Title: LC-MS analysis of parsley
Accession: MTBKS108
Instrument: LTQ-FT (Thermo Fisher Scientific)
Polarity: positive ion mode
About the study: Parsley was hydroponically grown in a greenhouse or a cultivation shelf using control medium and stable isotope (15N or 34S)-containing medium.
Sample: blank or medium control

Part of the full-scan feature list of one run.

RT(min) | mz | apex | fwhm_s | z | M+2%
81.13 | 613.9080 | 5.9e3 | 11 | - | -
81.13 | 480.4522 | 5.3e3 | 13 | - | -
81.16 | 526.2046 | 7.6e3 | 7 | - | -
81.16 | 650.0154 | 7.3e3 | 18 | - | -
81.24 | 328.2746 | 4.2e3 | 51 | - | -
81.31 | 613.8935 | 5.7e3 | 13 | - | -
81.39 | 253.0858 | 5.5e3 | 27 | - | -
81.42 | 690.6103 | 5.4e3 | 43 | - | -
81.42 | 736.6505 | 4.9e3 | 9 | - | -
81.46 | 581.5560 | 8.4e3 | 16 | - | -
81.46 | 649.9708 | 7.3e3 | 11 | - | -
81.50 | 540.4260 | 7.3e3 | 13 | 1 | -
81.57 | 581.6082 | 9.2e3 | 22 | - | -
81.61 | 581.5677 | 8.4e3 | 52 | - | -
81.61 | 552.4913 | 4.8e3 | 56 | - | -
81.64 | 480.4460 | 6.8e3 | 13 | - | -
81.64 | 613.9020 | 6.2e3 | 15 | - | -
81.64 | 552.5136 | 5.5e3 | 15 | - | -
81.68 | 736.6493 | 5.7e3 | 24 | - | -
81.72 | 650.0150 | 8.3e3 | 18 | - | -
81.72 | 1381.2279 | 6.2e3 | 18 | - | -
81.72 | 1104.9969 | 4.5e3 | 11 | - | -
81.79 | 526.1851 | 8.0e3 | 49 | - | -
81.79 | 253.0860 | 5.5e3 | 24 | 1 | -
81.83 | 392.2877 | 4.1e3 | 25 | - | -
81.87 | 613.8637 | 5.2e3 | 21 | - | -
81.87 | 480.4174 | 4.4e3 | 23 | - | -
81.90 | 409.3424 | 6.2e3 | 23 | 1 | -
81.90 | 287.2217 | 4.2e3 | 44 | - | -
81.94 | 480.4312 | 5.5e3 | 16 | - | -
82.01 | 736.6296 | 4.6e3 | 14 | - | -
82.01 | 1104.9375 | 4.4e3 | 32 | - | -
82.01 | 488.3006 | 4.3e3 | 38 | - | -
82.06 | 690.5952 | 5.9e3 | 21 | - | -
82.06 | 581.5462 | 4.8e3 | 12 | - | -
82.06 | 649.9590 | 4.6e3 | 21 | - | -
82.06 | 362.2172 | 4.2e3 | 65 | - | -
82.10 | 526.1752 | 8.7e3 | 23 | - | -
82.10 | 613.8694 | 6.3e3 | 18 | - | -
82.17 | 359.2612 | 6.4e3 | 25 | - | -
82.17 | 650.0012 | 6.4e3 | 9 | - | -
82.21 | 526.1906 | 7.6e3 | 20 | - | -
82.21 | 526.1825 | 7.0e3 | 13 | - | -
82.21 | 480.4273 | 4.9e3 | 13 | - | -
82.25 | 581.5706 | 7.5e3 | 18 | - | -
82.32 | 329.2870 | 6.2e3 | 138 | 1 | -
82.32 | 1381.1890 | 6.0e3 | 15 | - | -
82.36 | 552.5046 | 4.3e3 | 13 | - | -
82.43 | 354.3186 | 4.2e3 | 24 | - | -
82.43 | 850.0065 | 4.2e3 | 24 | - | -
82.51 | 409.3424 | 5.6e3 | 22 | 1 | -
82.54 | 442.0103 | 4.1e3 | 20 | - | -
82.58 | 253.0858 | 4.1e3 | 20 | - | -
82.69 | 480.4526 | 5.3e3 | 16 | - | -
82.76 | 581.5764 | 8.6e3 | 18 | - | -
82.76 | 504.3237 | 5.4e3 | 29 | - | -
82.80 | 650.0041 | 7.7e3 | 40 | - | -
82.80 | 253.0859 | 4.6e3 | 33 | - | -
82.84 | 526.2016 | 8.2e3 | 38 | - | -
82.84 | 581.5880 | 7.9e3 | 11 | - | -
82.84 | 480.4455 | 5.9e3 | 38 | - | -
82.84 | 736.6732 | 5.3e3 | 18 | - | -
82.84 | 613.8973 | 5.2e3 | 13 | - | -
82.84 | 690.6293 | 5.0e3 | 16 | - | -
82.95 | 359.2612 | 6.1e3 | 67 | 1 | -
82.95 | 613.9044 | 4.9e3 | 24 | - | -
82.99 | 736.6597 | 4.8e3 | 13 | - | -
83.06 | 581.6084 | 8.7e3 | 11 | - | -
83.06 | 650.0311 | 8.2e3 | 11 | - | -
83.13 | 324.2070 | 8.9e3 | 122 | - | -
83.21 | 581.5996 | 9.0e3 | 27 | - | -
83.21 | 650.0221 | 8.2e3 | 13 | - | -
83.21 | 534.2910 | 4.2e3 | 33 | - | -
83.24 | 613.9105 | 6.5e3 | 31 | - | -
83.24 | 736.6888 | 5.6e3 | 44 | - | -
83.24 | 392.2876 | 5.1e3 | 113 | - | -
83.28 | 526.2059 | 8.2e3 | 18 | - | -
83.28 | 442.0091 | 4.2e3 | 38 | - | -
83.32 | 1381.2494 | 5.7e3 | 42 | - | -
83.35 | 253.0859 | 4.4e3 | 31 | - | -
83.47 | 552.5237 | 4.7e3 | 13 | - | -
83.47 | 526.2221 | 4.1e3 | 11 | - | -
83.50 | 526.2086 | 8.3e3 | 13 | - | -
83.58 | 343.2662 | 9.1e3 | 20 | 1 | -
83.58 | 581.5530 | 9.1e3 | 11 | - | -
83.58 | 526.1686 | 8.7e3 | 7 | - | -
83.58 | 480.4147 | 6.3e3 | 7 | - | -
83.61 | 329.2871 | 5.9e3 | 87 | - | -
83.61 | 736.6501 | 5.5e3 | 20 | - | -
83.69 | 526.1855 | 8.3e3 | 22 | - | -
83.73 | 420.2592 | 4.2e3 | 33 | - | -
83.76 | 343.2662 | 9.2e3 | 18 | - | -
83.76 | 581.5728 | 8.8e3 | 20 | - | -
83.76 | 649.9901 | 7.8e3 | 20 | - | -
83.76 | 613.8807 | 6.2e3 | 20 | - | -
83.76 | 690.6112 | 5.6e3 | 20 | - | -
83.76 | 381.2431 | 4.7e3 | 138 | 1 | -
83.76 | 552.4900 | 4.3e3 | 22 | - | -
83.76 | 849.9737 | 4.2e3 | 18 | - | -
83.80 | 490.2647 | 5.9e3 | 31 | - | -
83.80 | 480.4462 | 4.7e3 | 29 | - | -
83.84 | 526.1899 | 7.4e3 | 18 | - | -
83.84 | 399.3581 | 5.4e3 | 18 | - | -
83.87 | 581.5819 | 7.6e3 | 27 | - | -
83.87 | 480.4342 | 5.7e3 | 49 | - | -
83.87 | 1381.2039 | 5.6e3 | 36 | - | -
83.87 | 1104.9793 | 4.8e3 | 40 | - | -
83.87 | 552.4968 | 4.6e3 | 36 | - | -
83.91 | 526.2200 | 6.0e3 | 15 | - | -
83.91 | 512.2726 | 4.6e3 | 51 | - | -
84.06 | 650.0115 | 7.9e3 | 7 | - | -
84.06 | 736.6794 | 5.4e3 | 11 | - | -
84.06 | 690.6401 | 4.9e3 | 33 | - | -
84.17 | 650.0035 | 7.7e3 | 29 | - | -
84.17 | 526.1967 | 7.2e3 | 27 | - | -
84.17 | 328.2746 | 6.2e3 | 87 | - | -
84.17 | 378.2122 | 5.8e3 | 44 | - | -
84.17 | 480.4411 | 5.6e3 | 27 | - | -
84.17 | 736.6687 | 5.2e3 | 18 | - | -
84.17 | 690.6288 | 4.8e3 | 18 | - | -
84.17 | 849.9951 | 4.2e3 | 71 | - | -
84.24 | 581.6026 | 6.5e3 | 38 | - | -
84.24 | 526.2133 | 6.0e3 | 51 | - | -
84.24 | 480.4557 | 4.8e3 | 31 | - | -
84.36 | 329.2870 | 6.5e3 | 69 | - | -
84.36 | 392.2877 | 4.6e3 | 47 | - | -
84.39 | 468.4412 | 6.1e3 | 15 | - | -
84.39 | 359.2612 | 5.4e3 | 131 | 1 | -
84.43 | 526.2055 | 7.5e3 | 42 | - | -
84.43 | 480.4494 | 5.8e3 | 24 | - | -
84.47 | 526.2223 | 5.3e3 | 22 | - | -
84.54 | 526.1881 | 4.6e3 | 20 | - | -
84.54 | 253.0859 | 4.1e3 | 64 | - | -
84.58 | 650.0239 | 5.8e3 | 22 | - | -
84.58 | 613.9122 | 4.6e3 | 26 | - | -
84.58 | 690.6545 | 4.1e3 | 24 | - | -
84.61 | 328.2747 | 5.9e3 | 100 | - | -
84.65 | 343.2663 | 9.4e3 | 316 | - | -
84.65 | 526.2028 | 7.7e3 | 27 | - | -
84.65 | 480.4441 | 6.0e3 | 18 | - | -
84.65 | 613.9016 | 5.9e3 | 38 | - | -
84.69 | 581.5927 | 8.3e3 | 29 | - | -
84.69 | 512.2731 | 7.2e3 | 9 | - | -
84.69 | 354.3185 | 4.2e3 | 31 | - | -
84.76 | 480.4254 | 5.5e3 | 26 | - | -
84.87 | 280.2635 | 4.5e3 | 24 | - | -
84.94 | 581.5705 | 8.7e3 | 18 | - | -
84.94 | 649.9867 | 8.4e3 | 22 | - | -
84.94 | 526.1827 | 8.2e3 | 13 | - | -
84.94 | 736.6487 | 6.1e3 | 13 | - | -
84.94 | 480.4293 | 5.7e3 | 11 | - | -
84.94 | 690.6074 | 5.1e3 | 11 | - | -
84.94 | 552.4924 | 4.7e3 | 13 | - | -
85.06 | 526.1937 | 7.8e3 | 22 | - | -
85.06 | 480.4384 | 6.4e3 | 24 | - | -
85.06 | 736.6641 | 6.2e3 | 22 | - | -
85.06 | 690.6247 | 5.1e3 | 27 | - | -
85.09 | 581.5816 | 8.9e3 | 24 | - | -
85.09 | 650.0006 | 7.8e3 | 29 | - | -
85.09 | 1381.2050 | 6.4e3 | 18 | - | -
85.09 | 613.8901 | 5.7e3 | 22 | - | -
85.09 | 552.5033 | 4.6e3 | 27 | - | -
85.17 | 526.2023 | 7.6e3 | 31 | - | -
85.20 | 613.9060 | 5.8e3 | 18 | - | -
85.20 | 1381.2340 | 5.4e3 | 18 | - | -
85.24 | 512.2728 | 9.3e3 | 22 | 1 | -
85.31 | 581.5941 | 7.9e3 | 16 | - | -
85.31 | 736.6794 | 5.5e3 | 13 | - | -
85.31 | 354.3186 | 4.5e3 | 47 | - | -
85.31 | 850.0097 | 4.4e3 | 58 | - | -
85.35 | 526.2113 | 7.5e3 | 22 | - | -
85.35 | 650.0216 | 7.0e3 | 16 | - | -
85.39 | 287.2216 | 4.5e3 | 9 | - | -
85.43 | 526.1913 | 8.3e3 | 24 | - | -
85.43 | 480.4384 | 5.9e3 | 44 | - | -
85.43 | 329.2870 | 5.9e3 | 49 | - | -
85.46 | 471.2462 | 7.1e3 | 22 | - | -
85.57 | 581.5740 | 9.2e3 | 13 | - | -
85.57 | 649.9937 | 8.3e3 | 18 | - | -
85.57 | 526.1848 | 8.2e3 | 15 | - | -
85.57 | 613.8840 | 6.7e3 | 18 | - | -
85.57 | 690.6169 | 5.4e3 | 22 | - | -
85.57 | 552.4969 | 5.1e3 | 27 | - | -
85.61 | 736.6560 | 6.3e3 | 22 | - | -
85.61 | 1381.1871 | 5.9e3 | 20 | - | -
85.61 | 1104.9669 | 4.8e3 | 20 | - | -
85.61 | 849.9824 | 4.2e3 | 20 | - | -
85.65 | 480.4305 | 5.6e3 | 18 | - | -
85.76 | 552.5147 | 4.6e3 | 55 | - | -
85.79 | 581.5841 | 9.6e3 | 13 | - | -
85.79 | 650.0056 | 8.9e3 | 47 | - | -
85.79 | 526.1981 | 8.7e3 | 47 | - | -
85.79 | 1104.9910 | 4.8e3 | 49 | - | -
85.79 | 850.0037 | 4.2e3 | 18 | - | -
85.87 | 613.9024 | 5.8e3 | 13 | - | -
85.87 | 736.6861 | 5.4e3 | 24 | - | -
85.87 | 690.6440 | 4.9e3 | 49 | - | -
85.94 | 279.1591 | 5.6e3 | 31 | - | -
86.02 | 649.9932 | 7.6e3 | 16 | - | -
86.02 | 526.1896 | 6.8e3 | 13 | - | -
86.02 | 328.2746 | 5.5e3 | 22 | - | -
86.02 | 613.8839 | 5.5e3 | 13 | - | -
86.02 | 690.6181 | 4.7e3 | 16 | - | -
86.02 | 359.2611 | 4.2e3 | 47 | - | -
86.09 | 480.4414 | 6.8e3 | 87 | - | -
86.09 | 442.0090 | 4.2e3 | 38 | - | -
86.13 | 850.0047 | 4.3e3 | 24 | - | -
86.16 | 1381.2147 | 6.0e3 | 56 | - | -
86.16 | 280.2635 | 4.4e3 | 18 | - | -
86.20 | 442.0033 | 4.5e3 | 38 | - | -
86.31 | 328.2747 | 6.5e3 | 84 | - | -
86.39 | 581.5703 | 6.3e3 | 69 | - | -
86.39 | 423.3582 | 5.9e3 | 38 | - | -
86.39 | 526.1793 | 5.5e3 | 13 | - | -
86.39 | 613.8717 | 4.3e3 | 13 | - | -
86.46 | 329.2870 | 7.0e3 | 33 | - | -
86.46 | 613.8832 | 5.5e3 | 22 | - | -
86.54 | 649.9917 | 7.3e3 | 20 | - | -
86.54 | 690.6144 | 4.9e3 | 20 | - | -
86.54 | 552.4950 | 4.5e3 | 29 | - | -
86.54 | 849.9778 | 4.2e3 | 18 | - | -
86.72 | 324.2071 | 7.9e3 | 109 | - | -
86.72 | 329.2870 | 7.2e3 | 20 | - | -
86.76 | 650.0154 | 7.8e3 | 27 | - | -
86.76 | 1381.2228 | 6.2e3 | 29 | - | -
86.76 | 850.0007 | 4.5e3 | 49 | - | -
86.83 | 526.2048 | 8.6e3 | 27 | - | -
86.83 | 581.5937 | 8.6e3 | 24 | - | -
86.83 | 613.9033 | 5.8e3 | 27 | - | -
86.83 | 709.4805 | 5.7e3 | 231 | - | -
86.83 | 280.2635 | 5.1e3 | 40 | - | -
86.83 | 442.0150 | 4.1e3 | 31 | - | -
86.87 | 480.4531 | 5.9e3 | 13 | - | -
86.90 | 581.6003 | 8.1e3 | 16 | - | -
86.90 | 613.9126 | 4.6e3 | 22 | - | -
86.98 | 392.2877 | 5.0e3 | 193 | - | -
87.02 | 613.8921 | 7.4e3 | 31 | - | -
87.02 | 736.6694 | 6.3e3 | 106 | - | -
87.02 | 480.4441 | 6.2e3 | 13 | - | -
87.02 | 442.0064 | 4.5e3 | 31 | - | -
87.13 | 581.5583 | 7.0e3 | 9 | - | -
87.13 | 526.1737 | 5.9e3 | 11 | - | -
87.13 | 613.8662 | 5.2e3 | 11 | - | -
87.13 | 480.4228 | 4.9e3 | 13 | - | -
87.17 | 581.5765 | 9.5e3 | 22 | - | -
87.17 | 849.9846 | 4.5e3 | 20 | - | -
87.20 | 526.1851 | 6.9e3 | 18 | - | -
87.20 | 1104.9731 | 4.7e3 | 24 | - | -
87.28 | 613.8910 | 5.6e3 | 22 | - | -
87.31 | 650.0052 | 7.1e3 | 31 | - | -
87.31 | 480.4472 | 5.7e3 | 46 | - | -
87.31 | 1104.9923 | 4.8e3 | 44 | - | -
87.31 | 1004.5420 | 4.1e3 | 89 | - | -
87.39 | 329.2870 | 7.2e3 | 33 | - | -
87.42 | 526.2200 | 5.9e3 | 11 | - | -
87.42 | 480.4614 | 4.7e3 | 27 | - | -
87.53 | 649.9976 | 7.7e3 | 16 | - | -
87.53 | 758.5697 | 6.1e3 | 828 | - | -
87.57 | 329.2869 | 7.4e3 | 11 | - | -
87.57 | 736.6960 | 4.7e3 | 31 | - | -
87.61 | 526.2104 | 5.3e3 | 27 | - | -
87.64 | 552.5101 | 4.5e3 | 58 | - | -
87.64 | 850.0096 | 4.4e3 | 82 | - | -
87.68 | 690.6241 | 4.4e3 | 44 | - | -
87.72 | 526.1816 | 5.1e3 | 24 | - | -
87.72 | 480.4300 | 4.1e3 | 13 | - | -
87.79 | 329.2871 | 7.7e3 | 42 | - | -
87.79 | 581.5687 | 6.2e3 | 22 | - | -
87.79 | 834.5397 | 4.4e3 | 158 | - | -
87.83 | 613.9011 | 5.7e3 | 38 | - | -
87.87 | 341.2507 | 9.0e3 | 16 | - | -
87.90 | 328.2748 | 6.0e3 | 49 | - | -
87.94 | 581.5992 | 6.8e3 | 11 | - | -
87.94 | 526.2108 | 6.2e3 | 13 | - | -
87.94 | 613.9070 | 4.7e3 | 13 | - | -
87.98 | 480.1572 | 5.2e3 | 206 | - | -
88.05 | 526.1894 | 8.9e3 | 22 | - | -
88.05 | 649.9892 | 8.6e3 | 27 | - | -
88.05 | 613.8842 | 6.7e3 | 9 | - | -
88.05 | 690.6124 | 6.1e3 | 36 | - | -
88.05 | 849.9891 | 4.7e3 | 42 | - | -
88.16 | 341.2506 | 8.8e3 | 18 | - | -
88.24 | 526.2049 | 8.8e3 | 27 | - | -
88.24 | 480.4491 | 6.7e3 | 22 | - | -
88.27 | 650.0131 | 8.7e3 | 62 | - | -
88.31 | 341.2507 | 8.8e3 | 13 | 1 | -
88.38 | 581.5924 | 9.6e3 | 75 | - | -
88.38 | 613.8954 | 6.0e3 | 60 | - | -
88.42 | 442.0139 | 4.1e3 | 40 | - | -
88.46 | 1381.2048 | 6.4e3 | 20 | - | -
88.46 | 690.6230 | 6.1e3 | 18 | - | -
88.49 | 613.9121 | 6.4e3 | 9 | - | -
88.53 | 581.6181 | 5.2e3 | 29 | - | -
88.53 | 526.2267 | 5.1e3 | 22 | - | -
88.57 | 581.5794 | 9.4e3 | 18 | - | -
88.57 | 649.9985 | 8.1e3 | 47 | - | -
88.57 | 613.8885 | 6.2e3 | 22 | - | -
88.57 | 736.6624 | 6.0e3 | 13 | - | -
88.57 | 552.5046 | 4.5e3 | 20 | - | -
88.57 | 392.2877 | 4.1e3 | 33 | - | -
88.75 | 329.2871 | 7.5e3 | 80 | 1 | -
88.75 | 526.2113 | 6.4e3 | 16 | - | -
88.90 | 296.2585 | 5.8e3 | 23 | - | -
88.94 | 650.0337 | 9.3e3 | 11 | - | -
88.94 | 328.2747 | 6.4e3 | 38 | - | -
88.94 | 480.4597 | 6.3e3 | 9 | - | -
88.94 | 736.6949 | 6.2e3 | 34 | - | -
88.94 | 1105.0257 | 4.8e3 | 12 | - | -
88.98 | 552.4925 | 5.2e3 | 36 | - | -
89.01 | 708.4900 | 4.6e3 | 21 | - | -
89.01 | 392.2877 | 4.1e3 | 43 | - | -
89.05 | 649.9875 | 9.3e3 | 18 | - | -
89.05 | 690.6181 | 6.0e3 | 18 | - | -
89.05 | 849.9788 | 5.2e3 | 16 | - | -
89.05 | 1104.9589 | 5.1e3 | 21 | - | -
89.10 | 736.6542 | 6.4e3 | 41 | - | -
89.14 | 690.6083 | 6.2e3 | 16 | - | -
89.14 | 441.9968 | 5.0e3 | 25 | - | -
89.17 | 736.6745 | 6.0e3 | 14 | - | -
89.21 | 613.9009 | 5.4e3 | 21 | - | -
89.21 | 480.4453 | 5.2e3 | 21 | - | -
89.21 | 552.5119 | 4.6e3 | 18 | - | -
89.25 | 581.5777 | 8.4e3 | 23 | - | -
89.32 | 297.2425 | 5.5e3 | 52 | - | -
89.36 | 581.6002 | 9.4e3 | 11 | - | -
89.36 | 343.2663 | 7.5e3 | 98 | - | -
89.36 | 613.9144 | 6.5e3 | 24 | - | -
89.36 | 664.4637 | 4.7e3 | 18 | - | -
89.39 | 690.6534 | 5.8e3 | 11 | - | -
89.43 | 650.0262 | 9.2e3 | 27 | - | -
89.43 | 324.2071 | 8.1e3 | 223 | - | -
89.43 | 552.5244 | 5.6e3 | 22 | - | -
89.47 | 526.1973 | 8.1e3 | 13 | - | -
89.47 | 736.6707 | 6.1e3 | 7 | - | -
89.47 | 552.5063 | 4.5e3 | 13 | - | -
89.54 | 1381.2529 | 6.6e3 | 24 | - | -
89.54 | 1105.0167 | 5.4e3 | 33 | - | -
89.58 | 736.6826 | 6.0e3 | 22 | - | -
89.58 | 690.6420 | 5.6e3 | 33 | - | -
89.58 | 613.9050 | 5.6e3 | 20 | - | -
89.62 | 526.2139 | 8.8e3 | 40 | - | -
89.62 | 480.4585 | 5.9e3 | 38 | - | -
89.62 | 690.6515 | 5.9e3 | 9 | - | -
89.62 | 850.0159 | 4.7e3 | 20 | - | -
89.65 | 650.0128 | 7.7e3 | 18 | - | -
89.65 | 526.2042 | 7.3e3 | 18 | - | -
89.65 | 328.2748 | 6.3e3 | 40 | - | -
89.65 | 552.5109 | 4.4e3 | 33 | - | -
89.69 | 581.5919 | 8.0e3 | 20 | - | -
89.69 | 392.2877 | 4.1e3 | 33 | - | -
89.76 | 620.4373 | 6.5e3 | 20 | 1 | -
89.84 | 328.2748 | 7.1e3 | 49 | - | -
89.84 | 613.8824 | 5.9e3 | 18 | - | -
89.87 | 650.0028 | 6.7e3 | 33 | - | -
89.87 | 1104.9659 | 5.3e3 | 20 | - | -
89.87 | 480.4339 | 5.1e3 | 24 | - | -
89.87 | 581.5600 | 4.5e3 | 11 | - | -
89.91 | 581.5851 | 7.7e3 | 31 | - | -
89.91 | 736.6645 | 5.0e3 | 29 | - | -
89.91 | 690.6266 | 4.9e3 | 31 | - | -
89.91 | 849.9978 | 4.6e3 | 13 | - | -
89.95 | 581.5733 | 9.6e3 | 24 | - | -
89.95 | 649.9899 | 8.1e3 | 24 | - | -
89.95 | 526.1877 | 7.8e3 | 24 | - | -
89.95 | 690.6136 | 5.2e3 | 22 | - | -
89.95 | 552.4950 | 4.5e3 | 20 | - | -
90.02 | 296.2584 | 6.2e3 | 42 | 1 | -
90.10 | 576.4111 | 5.5e3 | 29 | - | -
90.17 | 690.6381 | 4.8e3 | 27 | - | -
90.20 | 526.2029 | 8.3e3 | 38 | - | -
90.20 | 736.6793 | 6.1e3 | 33 | - | -
90.20 | 850.0113 | 4.2e3 | 22 | - | -
90.24 | 526.2196 | 8.3e3 | 9 | - | -
90.24 | 480.4642 | 6.4e3 | 24 | - | -
90.24 | 392.2877 | 4.2e3 | 31 | - | -
90.28 | 650.0310 | 8.0e3 | 22 | - | -
90.32 | 1381.2215 | 5.9e3 | 18 | - | -
90.32 | 1104.9877 | 5.0e3 | 27 | - | -
90.32 | 552.5123 | 4.8e3 | 15 | - | -
90.39 | 650.0426 | 7.2e3 | 13 | - | -
90.39 | 526.2269 | 6.8e3 | 18 | - | -
90.46 | 581.5991 | 8.4e3 | 16 | - | -
90.46 | 480.4478 | 6.4e3 | 18 | - | -
90.54 | 526.1963 | 7.2e3 | 16 | - | -
90.58 | 480.4267 | 5.1e3 | 13 | - | -
90.58 | 613.8728 | 4.3e3 | 11 | - | -
90.61 | 581.5721 | 9.3e3 | 16 | - | -
90.65 | 649.9922 | 8.1e3 | 16 | - | -
90.65 | 526.1886 | 8.1e3 | 16 | - | -
90.65 | 613.8843 | 6.0e3 | 11 | - | -
90.65 | 480.4347 | 5.9e3 | 16 | - | -
90.65 | 736.6545 | 5.6e3 | 13 | - | -
90.65 | 690.6162 | 5.6e3 | 13 | - | -
90.65 | 552.4976 | 4.6e3 | 13 | - | -
90.65 | 849.9803 | 4.2e3 | 13 | - | -
90.69 | 328.2747 | 7.7e3 | 18 | - | -
90.80 | 526.2039 | 9.0e3 | 27 | - | -
90.80 | 480.4489 | 7.1e3 | 7 | - | -
90.80 | 736.6770 | 6.8e3 | 9 | - | -
90.80 | 613.9010 | 6.6e3 | 13 | - | -
